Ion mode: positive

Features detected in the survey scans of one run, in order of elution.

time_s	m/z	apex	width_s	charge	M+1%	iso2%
949	608.618	3.5e1	10	-	-	-
949	522.498	2.5e1	4	-	-	-
949	591.565	2.3e1	5	-	-	-
949	138.979	1.9e1	10	-	-	-
949	525.528	1.7e1	6	-	-	-
949	714.683	9.1e0	5	-	-	-
950	662.659	3.3e1	9	-	-	-
950	624.648	2.3e1	5	-	-	-
950	547.515	1.7e1	4	-	-	-
950	676.667	1.6e1	5	-	-	-
950	564.553	4.5e1	6	-	-	-
950	624.638	3.6e1	8	-	-	-
950	618.607	3.2e1	11	-	-	-
950	512.518	2.6e1	3	-	-	-
950	605.584	2.6e1	4	-	-	-
950	593.577	2.5e1	6	-	-	-
950	628.598	2.2e1	4	-	-	-
950	102.127	1.9e1	3	-	-	-
950	547.500	1.6e1	6	-	-	-
950	182.199	1.5e1	5	-	-	-
950	583.596	1.5e1	5	-	-	-
951	589.549	1.9e1	7	-	-	-
951	492.455	1.1e1	7	-	-	-
951	594.606	4.4e1	5	-	-	-
951	610.621	3.0e1	7	-	-	-
951	595.611	2.9e1	5	-	-	-
951	539.543	2.5e1	7	-	-	-
951	623.630	2.0e1	7	-	-	-
951	627.602	1.6e1	4	-	-	-
952	594.595	3.9e1	11	-	-	-
952	659.640	1.2e1	5	-	-	-
952	466.446	1.2e1	3	-	-	-
952	105.956	1.1e1	4	-	-	-
952	538.533	4.2e1	4	-	-	-
952	619.601	3.2e1	5	-	-	-
952	146.986	3.0e1	8	-	-	-
952	565.558	2.7e1	5	-	-	-
952	581.592	2.7e1	7	-	-	-
952	520.480	2.0e1	4	-	-	-
952	631.592	1.9e1	7	-	-	-
952	692.693	1.5e1	4	-	-	-
952	587.527	1.5e1	5	-	-	-
952	149.025	9.9e0	6	-	-	-
952	438.397	5.9e0	6	-	-	-
953	523.503	2.6e1	14	-	-	-
953	668.614	1.5e1	5	-	-	-
953	702.708	1.4e1	4	-	-	-
953	558.485	1.2e1	5	-	-	-
953	609.620	2.8e1	9	-	-	-
953	551.543	2.4e1	5	-	-	-
953	763.441	1.0e1	4	-	-	-
954	554.573	4.2e1	5	-	-	-
954	568.581	3.9e1	5	-	-	-
954	616.597	2.5e1	7	-	-	-
954	660.640	2.5e1	6	-	-	-
954	625.630	2.1e1	6	-	-	-
954	654.616	1.5e1	4	-	-	-
954	557.530	1.3e1	5	-	-	-
954	710.665	1.1e1	5	-	-	-
954	596.617	3.9e1	8	-	-	-
954	284.917	2.4e1	3	-	-	-
954	101.511	1.9e1	11	-	-	-
954	441.336	1.4e1	5	-	-	-
954	691.725	8.1e0	4	-	-	-
955	604.588	4.4e1	7	-	-	-
955	550.550	3.9e1	9	1	49	-
955	680.700	1.5e1	3	-	-	-
955	630.606	3.1e1	5	-	-	-
955	644.615	2.2e1	3	-	-	-
955	675.663	1.7e1	3	-	-	-
955	601.561	1.4e1	3	-	-	-
956	607.609	3.3e1	15	-	-	-
956	678.687	2.1e1	4	-	-	-
956	528.551	1.9e1	3	-	-	-
956	655.615	1.6e1	7	-	-	-
956	286.916	1.2e1	6	-	-	-
956	685.629	1.1e1	4	-	-	-
956	286.312	3.4e1	3	-	-	-
956	532.488	1.8e1	6	-	-	-
956	585.524	1.3e1	4	-	-	-
956	138.982	1.3e1	4	-	-	-
956	504.471	9.1e0	5	-	-	-
956	468.455	9.1e0	3	-	-	-
956	236.169	8.1e0	7	-	-	-
957	182.972	4.0e1	7	-	-	-
957	635.628	2.7e1	5	-	-	-
957	623.614	2.2e1	5	-	-	-
957	525.521	1.7e1	7	-	-	-
957	533.500	1.5e1	2	-	-	-
957	763.457	7.4e0	3	-	-	-
957	365.113	7.1e0	4	-	-	-
957	552.548	4.5e1	14	-	-	-
957	622.636	3.7e1	9	-	-	-
957	507.462	1.0e1	5	-	-	-
958	676.666	2.4e1	7	-	-	-
958	688.693	2.1e1	2	-	-	-
958	520.492	2.0e1	3	-	-	-
958	384.355	1.7e1	5	-	-	-
958	694.678	1.7e1	6	-	-	-
958	659.634	1.6e1	3	-	-	-
